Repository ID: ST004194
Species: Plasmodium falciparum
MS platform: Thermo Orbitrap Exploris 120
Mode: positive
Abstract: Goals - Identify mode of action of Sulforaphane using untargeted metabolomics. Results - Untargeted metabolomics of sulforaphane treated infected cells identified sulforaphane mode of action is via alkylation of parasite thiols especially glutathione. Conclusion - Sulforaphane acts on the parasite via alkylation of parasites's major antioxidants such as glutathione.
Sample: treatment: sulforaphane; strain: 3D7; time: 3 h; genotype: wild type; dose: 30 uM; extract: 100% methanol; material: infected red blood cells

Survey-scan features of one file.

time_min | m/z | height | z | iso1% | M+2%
7.23 | 415.238 | 1.8e6 | - | - | -
7.23 | 113.107 | 9.4e5 | - | - | -
7.23 | 340.248 | 5.2e5 | - | - | -
7.25 | 625.323 | 1.0e6 | 1 | 33 | -
7.25 | 585.267 | 5.0e5 | - | - | -
7.25 | 227.169 | 3.3e5 | - | - | -
7.25 | 760.644 | 2.2e5 | - | - | -
7.26 | 212.089 | 4.4e5 | - | - | -
7.26 | 119.052 | 3.2e5 | - | - | -
7.28 | 234.077 | 1.0e6 | - | - | -
7.28 | 250.051 | 3.4e5 | - | - | -
7.29 | 423.183 | 1.1e6 | - | - | -
7.29 | 199.217 | 6.8e5 | - | - | -
7.31 | 340.273 | 4.8e5 | - | - | -
7.31 | 190.107 | 4.1e5 | - | - | -
7.31 | 308.091 | 3.3e5 | - | - | -
7.31 | 229.182 | 2.9e5 | - | - | -
7.31 | 72.044 | 2.8e5 | - | - | -
7.31 | 382.201 | 2.2e5 | - | - | -
7.33 | 789.676 | 2.6e5 | - | - | -
7.33 | 277.199 | 2.6e5 | - | - | -
7.33 | 373.250 | 2.4e5 | - | - | -
7.33 | 347.150 | 2.3e5 | - | - | -
7.34 | 418.291 | 1.6e6 | 1 | 22 | -
7.34 | 237.196 | 5.0e5 | - | - | -
7.34 | 453.316 | 3.8e5 | - | - | -
7.34 | 279.093 | 2.8e5 | - | - | -
7.34 | 424.187 | 2.3e5 | - | - | -
7.34 | 655.345 | 2.2e5 | - | - | -
7.36 | 136.062 | 2.3e6 | - | - | -
7.36 | 222.112 | 7.0e5 | - | - | -
7.36 | 725.573 | 6.0e5 | - | - | -
7.36 | 652.334 | 3.4e5 | 1 | 43 | -
7.36 | 162.076 | 2.7e5 | - | - | -
7.36 | 340.747 | 2.7e5 | - | - | -
7.36 | 326.182 | 2.6e5 | - | - | -
7.37 | 235.689 | 6.4e5 | - | - | -
7.37 | 212.089 | 5.1e5 | - | - | -
7.37 | 179.035 | 2.4e5 | - | - | -
7.39 | 395.215 | 9.9e5 | - | - | -
7.39 | 348.773 | 7.3e5 | - | - | -
7.39 | 158.165 | 3.0e5 | - | - | -
7.39 | 318.145 | 2.6e5 | - | - | -
7.40 | 298.151 | 7.0e5 | - | - | -
7.40 | 355.223 | 6.4e5 | - | - | -
7.40 | 175.108 | 5.5e5 | - | - | -
7.40 | 227.183 | 3.8e5 | - | - | -
7.40 | 228.196 | 2.2e5 | - | - | -
7.42 | 88.076 | 8.7e5 | - | - | -
7.43 | 174.128 | 2.4e5 | - | - | -
7.45 | 472.176 | 5.1e5 | - | - | -
7.45 | 578.274 | 2.8e5 | - | - | -
7.46 | 212.121 | 2.2e6 | 2 | 25 | -
7.46 | 286.176 | 4.5e5 | - | - | -
7.46 | 330.060 | 3.1e5 | - | - | -
7.46 | 760.539 | 2.2e5 | - | - | -
7.48 | 423.235 | 2.1e6 | 1 | 19 | -
7.48 | 95.060 | 1.5e6 | - | - | -
7.48 | 697.523 | 1.4e6 | - | - | -
7.48 | 413.207 | 1.0e6 | - | - | -
7.48 | 554.285 | 6.8e5 | 1 | 33 | -
7.48 | 150.112 | 5.3e5 | - | - | -
7.48 | 213.095 | 4.5e5 | - | - | -
7.48 | 374.161 | 4.2e5 | - | - | -
7.48 | 493.244 | 4.0e5 | - | - | -
7.49 | 255.145 | 1.2e6 | - | - | -
7.49 | 340.249 | 3.8e5 | - | - | -
7.49 | 700.254 | 2.3e5 | - | - | -
7.51 | 998.685 | 7.7e5 | - | - | -
7.51 | 362.086 | 2.4e5 | - | - | -
7.52 | 661.334 | 4.5e5 | - | - | -
7.52 | 269.080 | 2.9e5 | - | - | -
7.52 | 116.033 | 2.4e5 | - | - | -
7.54 | 581.297 | 1.5e6 | 1 | 31 | -
7.54 | 582.325 | 3.7e5 | - | - | -
7.54 | 350.268 | 3.5e5 | - | - | -
7.54 | 1000.694 | 2.5e5 | - | - | -
7.55 | 114.066 | 9.5e5 | - | - | -
7.55 | 352.165 | 4.5e5 | - | - | -
7.55 | 568.159 | 3.2e5 | - | - | -
7.55 | 972.671 | 2.5e5 | - | - | -
7.55 | 351.251 | 2.5e5 | - | - | -
7.55 | 683.524 | 2.4e5 | - | - | -
7.57 | 711.278 | 2.7e5 | - | - | -
7.58 | 1026.715 | 3.9e5 | - | - | -
7.58 | 855.476 | 3.1e5 | - | - | -
7.60 | 88.076 | 7.9e5 | - | - | -
7.61 | 710.275 | 7.4e5 | - | - | -
7.61 | 213.095 | 4.7e5 | - | - | -
7.61 | 694.852 | 2.3e5 | - | - | -
7.63 | 698.526 | 6.5e5 | - | - | -
7.63 | 532.254 | 4.2e5 | - | - | -
7.63 | 679.463 | 3.0e5 | - | - | -
7.63 | 477.225 | 2.7e5 | - | - | -
7.64 | 225.098 | 1.7e6 | 1 | 13 | -
7.64 | 409.212 | 9.8e5 | - | - | -
7.64 | 340.273 | 6.4e5 | - | - | -
7.64 | 432.307 | 6.4e5 | - | - | -
7.64 | 327.170 | 6.2e5 | - | - | -
7.64 | 219.097 | 4.7e5 | - | - | -
